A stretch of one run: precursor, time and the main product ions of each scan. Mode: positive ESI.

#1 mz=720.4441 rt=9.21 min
(720.4456 100%)
(718.7639 19%)
(378.9032 5%)
(158.9594 4%)
(226.9472 4%)
(310.9200 3%)
(200.9468 3%)
(227.1976 3%)
(174.9483 2%)
(320.8551 2%)
(717.4780 2%)
(310.8307 1%)
(242.8369 1%)
(686.4398 1%)
(378.8075 1%)
(380.8092 1%)
(700.0961 1%)
(686.9431 1%)
(307.2604 1%)

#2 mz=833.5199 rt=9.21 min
(833.5201 100%)
(226.9460 32%)
(158.9602 12%)
(797.0028 11%)
(200.9480 11%)
(684.3893 9%)
(796.5095 8%)
(430.9004 6%)
(218.9124 5%)
(762.7889 5%)
(797.5056 5%)
(362.9194 5%)
(307.2558 5%)
(494.8195 4%)
(763.4533 4%)
(684.8982 4%)
(807.4954 3%)
(90.9754 3%)
(763.1218 3%)
(354.8869 3%)
(426.8338 3%)
(394.8762 3%)
(767.4819 3%)

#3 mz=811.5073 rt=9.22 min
(811.5093 100%)
(199.1647 23%)
(200.9473 18%)
(226.9460 17%)
(227.1935 16%)
(158.9601 10%)
(216.9188 10%)
(336.9174 8%)
(662.8884 7%)
(774.4864 6%)
(774.9877 6%)
(404.9029 6%)
(763.1309 6%)
(264.9224 6%)
(808.5019 6%)
(662.3914 5%)
(809.4962 5%)
(307.2563 4%)
(90.9729 4%)
(775.4899 4%)
(174.9489 3%)
(809.1523 3%)
(228.1991 3%)
(308.2509 3%)

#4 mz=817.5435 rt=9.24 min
(817.5417 100%)
(226.9453 6%)
(216.9174 4%)
(158.9604 3%)
(200.9433 2%)
(352.8842 2%)
(336.9176 1%)
(410.8607 1%)
(814.4968 1%)
(378.9161 1%)
(815.4692 1%)

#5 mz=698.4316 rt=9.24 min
(698.4310 100%)
(226.9438 10%)
(227.1945 3%)
(158.9580 2%)
(218.9134 1%)
(200.9479 1%)
(228.1967 1%)
(674.7321 1%)
(320.8512 1%)
(307.2572 1%)
(216.9210 1%)

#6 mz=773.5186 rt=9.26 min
(773.5171 100%)
(226.9460 4%)
(200.9475 2%)
(158.9590 1%)
(362.9133 1%)

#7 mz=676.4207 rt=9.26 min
(676.4177 100%)
(200.9466 9%)
(674.7355 5%)
(336.9213 3%)
(226.9440 3%)
(656.3980 2%)
(227.1980 1%)
(216.9172 1%)
(642.9128 1%)
(404.9030 1%)
(128.9504 1%)
(90.9734 1%)
(307.2540 1%)
(656.7244 1%)

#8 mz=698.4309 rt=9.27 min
(698.4323 100%)
(226.9436 69%)
(674.7344 26%)
(200.9445 20%)
(675.0709 19%)
(158.9613 14%)
(90.9725 11%)
(675.3999 9%)
(362.9097 8%)
(675.7357 7%)
(294.8551 7%)
(696.0933 7%)
(336.9162 6%)
(326.8917 6%)
(664.9195 6%)
(227.9475 6%)

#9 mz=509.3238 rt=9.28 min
(283.2577 100%)
(256.2564 75%)
(284.2588 29%)
(228.2227 18%)
(237.1778 15%)
(509.3192 14%)

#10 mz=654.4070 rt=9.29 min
(654.4065 100%)
(227.1948 3%)
(226.9452 2%)
(174.9502 1%)

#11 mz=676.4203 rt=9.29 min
(676.4202 100%)
(200.9475 54%)
(336.9177 15%)
(674.7412 13%)
(226.9457 7%)
(656.3962 5%)
(404.9002 4%)
(656.0638 4%)
(642.4129 3%)
(656.7371 3%)
(201.9514 3%)
(674.9128 3%)
(158.9618 2%)
(227.1927 2%)
(404.7370 2%)
(216.9160 2%)

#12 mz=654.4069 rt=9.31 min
(654.4078 100%)
(200.9461 3%)
(227.1937 2%)
(226.9447 2%)
(216.9137 1%)
(651.3948 1%)
(158.9602 1%)
(310.8314 1%)
(651.8917 1%)
(242.8396 1%)
(90.9747 1%)
(64.9763 1%)
(620.3973 1%)
(320.8598 1%)

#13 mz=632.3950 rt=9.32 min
(632.3943 100%)
(227.1937 3%)
(226.9440 1%)
(612.3749 1%)
(158.9602 1%)
(612.0376 1%)
(630.7135 1%)

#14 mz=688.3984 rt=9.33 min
(685.4666 100%)
(686.4672 57%)
(226.9443 19%)
(216.9171 11%)
(654.4098 11%)
(158.9622 9%)
(654.9069 6%)
(352.8870 5%)
(645.7230 4%)
(685.3445 4%)
(90.9731 4%)

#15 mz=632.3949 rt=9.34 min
(632.3950 100%)
(226.9452 3%)
(227.1957 2%)
(158.9609 1%)
(294.8593 1%)
(612.0424 1%)
(612.3760 1%)
(90.9739 1%)

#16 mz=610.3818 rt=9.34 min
(610.3820 100%)
(200.9470 5%)
(227.1947 2%)
(336.9185 1%)

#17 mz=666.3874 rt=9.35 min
(632.3954 100%)
(632.8952 74%)
(200.9467 41%)
(664.4249 40%)
(633.4003 30%)
(226.9467 25%)
(158.9600 21%)
(663.4145 19%)
(359.0206 12%)
(633.8987 11%)
(190.9200 8%)
(311.2867 8%)
(90.9743 7%)
(199.1668 7%)
(326.8910 7%)
(394.8750 7%)
(645.7224 6%)
(646.0637 6%)
(336.9237 6%)
(645.3892 6%)
(634.4059 6%)
(227.1965 5%)
(429.0857 5%)
(341.0060 4%)
(355.0550 4%)
(258.9029 4%)
(666.3959 4%)

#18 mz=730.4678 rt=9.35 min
(730.4648 100%)
(200.9470 23%)
(226.9460 20%)
(158.9597 18%)
(252.8687 17%)
(320.8561 17%)
(727.4570 14%)
(610.3858 12%)
(698.4327 12%)
(704.4282 10%)
(698.9297 9%)
(610.8782 7%)
(414.7652 7%)
(456.8304 7%)
(686.4153 7%)
(128.9496 7%)
(326.8849 6%)
(322.8571 6%)
(728.4687 6%)
(336.9146 5%)
(216.9219 5%)
(388.8456 5%)
(218.9138 5%)
(90.9752 4%)

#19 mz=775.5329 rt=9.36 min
(775.5333 100%)
(200.9465 32%)
(336.9194 12%)
(158.9588 10%)
(368.8791 8%)
(707.1355 7%)
(226.9449 6%)
(773.4779 6%)
(404.9072 6%)
(467.0940 6%)
(310.9167 6%)
(610.3834 5%)
(436.8619 5%)
(232.9035 5%)
(541.1073 5%)
(216.9151 4%)
(362.9208 4%)
(438.8693 4%)
(378.9018 4%)
(773.7985 4%)
(285.0362 4%)
(771.9845 3%)
(610.8776 3%)
(90.9740 3%)
(708.4357 3%)

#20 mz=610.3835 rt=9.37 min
(610.3830 100%)
(200.9474 4%)
(227.1953 2%)

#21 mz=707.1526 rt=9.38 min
(707.1503 100%)
(200.9477 23%)
(226.9456 21%)
(158.9590 12%)
(610.3891 6%)
(588.3728 5%)
(676.9155 4%)
(704.4347 4%)
(704.7617 4%)
(588.8643 3%)
(228.9486 3%)
(320.8573 3%)
(676.4245 3%)
(339.3160 3%)
(252.8724 3%)
(705.4313 3%)
(611.3834 3%)
(704.1069 3%)
(310.8307 3%)
(336.9117 3%)
(242.9331 3%)
(90.9746 3%)

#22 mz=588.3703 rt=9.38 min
(588.3704 100%)
(227.1953 2%)

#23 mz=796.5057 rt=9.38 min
(796.5046 100%)
(647.3806 18%)
(647.8844 10%)
(226.9463 9%)
(648.3897 5%)
(320.8544 3%)
(158.9603 3%)
(588.8721 3%)
(456.8248 2%)
(200.9508 2%)
(793.4789 2%)
(388.8412 2%)
(216.9186 2%)
(90.9718 1%)
(252.8712 1%)
(307.2572 1%)
(793.1337 1%)
(648.8833 1%)

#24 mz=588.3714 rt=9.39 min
(588.3707 100%)
(227.1955 1%)

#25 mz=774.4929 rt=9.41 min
(774.4907 100%)
(226.9469 18%)
(625.3702 13%)
(200.9472 8%)
(626.3779 6%)
(625.8687 6%)
(158.9601 5%)
(368.8784 5%)
(770.9736 3%)
(362.9176 3%)
(90.9745 2%)
(310.9189 2%)
(336.9233 2%)
(771.4822 2%)
(216.9165 2%)
(174.9464 2%)
(446.8899 2%)
(242.9369 2%)
(307.2515 2%)
(771.9885 1%)
(566.8743 1%)
(430.8987 1%)
(772.5022 1%)
(504.8475 1%)
(404.9000 1%)
(566.3527 1%)
(627.3763 1%)
(771.4225 1%)

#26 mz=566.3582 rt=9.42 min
(566.3574 100%)
(227.1951 1%)
(226.9460 1%)
(158.9594 1%)

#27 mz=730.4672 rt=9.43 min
(730.4662 100%)
(581.3447 19%)
(581.8494 12%)
(582.3469 6%)
(226.9446 2%)
(566.3566 2%)
(320.8561 2%)
(582.8451 2%)
(252.8685 1%)
(307.2585 1%)
(200.9482 1%)
(158.9594 1%)
(321.2359 1%)
(216.9159 1%)

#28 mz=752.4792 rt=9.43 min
(752.4785 100%)
(216.9170 8%)
(226.9453 7%)
(603.3597 7%)
(218.9149 3%)
(158.9609 3%)
(603.8569 3%)
(453.3107 2%)
(342.8592 1%)
(604.8496 1%)
(409.2913 1%)
(686.9501 1%)
(541.3512 1%)
(352.8857 1%)
(174.9474 1%)
(566.3556 1%)
(227.9475 1%)
(242.9317 1%)
(200.9511 1%)
(420.8744 1%)

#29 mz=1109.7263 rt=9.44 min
(1109.7258 100%)
(226.9467 7%)
(158.9590 2%)
(200.9443 2%)
(227.1970 1%)
(430.9054 1%)
(362.9195 1%)
(436.8588 1%)
(90.9738 1%)
(228.2013 1%)

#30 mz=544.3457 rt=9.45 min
(544.3452 100%)
(227.1984 1%)

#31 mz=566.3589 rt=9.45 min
(566.3577 100%)
(226.9452 15%)
(158.9602 8%)
(90.9754 4%)
(227.1941 2%)
(184.8819 1%)
(563.3474 1%)
(226.8724 1%)
(294.8563 1%)
(564.5887 1%)
(362.8390 1%)
(362.9176 1%)
(294.9287 1%)

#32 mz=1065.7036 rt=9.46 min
(1065.7026 100%)
(226.9462 1%)
(227.1962 1%)

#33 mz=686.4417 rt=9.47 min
(686.4409 100%)
(537.3210 16%)
(537.8214 10%)
(321.2314 3%)
(538.3250 3%)
(226.9481 2%)
(538.8234 2%)
(216.9149 1%)
(158.9581 1%)
(683.4210 1%)
(90.9729 1%)
(544.8441 1%)
(200.9458 1%)

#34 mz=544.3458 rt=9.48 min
(544.3451 100%)
(200.9469 4%)
(226.9451 2%)
(184.8824 1%)
(216.9200 1%)
(226.8726 1%)
(158.9599 1%)
(294.8581 1%)
(320.8571 1%)
(227.1929 1%)
(90.9741 1%)

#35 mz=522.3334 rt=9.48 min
(522.3330 100%)
(184.8829 1%)
(252.8710 1%)
(158.9602 1%)
(200.9473 1%)
(216.9164 1%)
(227.1947 1%)

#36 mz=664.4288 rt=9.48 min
(664.4286 100%)
(515.3066 20%)
(515.8090 11%)
(226.9464 9%)
(200.9481 6%)
(516.3079 6%)
(158.9592 3%)
(311.2845 2%)
(516.8094 2%)
(190.9170 2%)
(253.8713 2%)
(216.9179 2%)
(522.3425 1%)
(326.8921 1%)
(95.0828 1%)
(184.8850 1%)
(320.8551 1%)
(336.9194 1%)

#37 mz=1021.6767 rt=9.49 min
(1021.6778 100%)
(227.1957 1%)

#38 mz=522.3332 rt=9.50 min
(522.3329 100%)
(252.8706 4%)
(184.8846 3%)
(158.9595 2%)
(90.9747 2%)
(320.8531 1%)
(216.9148 1%)
(226.9493 1%)
(190.9165 1%)

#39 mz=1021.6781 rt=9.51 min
(1021.6777 100%)
(226.9474 1%)
(227.1938 1%)

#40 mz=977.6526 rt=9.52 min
(977.6528 100%)

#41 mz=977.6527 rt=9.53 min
(977.6524 100%)

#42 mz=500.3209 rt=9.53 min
(500.3198 100%)
(158.9601 56%)
(226.9462 35%)
(90.9745 28%)
(252.8703 18%)
(184.8833 16%)
(320.8538 4%)
(185.8839 3%)

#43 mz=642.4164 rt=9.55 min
(640.4277 100%)
(642.4161 59%)
(200.9474 12%)
(226.9449 8%)
(184.8851 7%)
(242.8408 5%)
(310.8244 5%)
(541.3488 5%)

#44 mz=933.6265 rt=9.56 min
(933.6271 100%)
(227.1956 1%)

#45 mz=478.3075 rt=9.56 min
(478.3082 100%)
(216.9167 28%)
(226.9449 13%)
(475.3116 12%)
(128.9507 11%)
(158.9602 11%)
(184.8860 9%)

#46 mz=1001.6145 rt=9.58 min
(933.6259 100%)
(934.6289 51%)
(935.6331 14%)
(998.6919 10%)
(997.6904 9%)
(226.9471 5%)
(999.6992 5%)

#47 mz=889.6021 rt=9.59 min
(889.6025 100%)

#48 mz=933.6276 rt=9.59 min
(933.6271 100%)
(226.9451 1%)
(158.9593 1%)

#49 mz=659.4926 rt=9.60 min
(659.4929 100%)
(226.9470 7%)
(252.8747 6%)
(184.8864 5%)
(320.8562 5%)
(656.4653 5%)
(158.9587 4%)
(200.9482 4%)
(216.9181 4%)
(218.9159 3%)
(657.3569 2%)
(388.8418 2%)

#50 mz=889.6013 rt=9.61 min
(889.6017 100%)

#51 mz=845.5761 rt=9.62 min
(845.5763 100%)

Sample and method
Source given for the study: Marine Sediment
MS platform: impact
Sample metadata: material: marine reef sediment; extract: 50% methanol; method: C18 RP-UHPLC, positive mode, Bruker maXis Impact
Dataset: SEED Sediment Samples Dec 2018
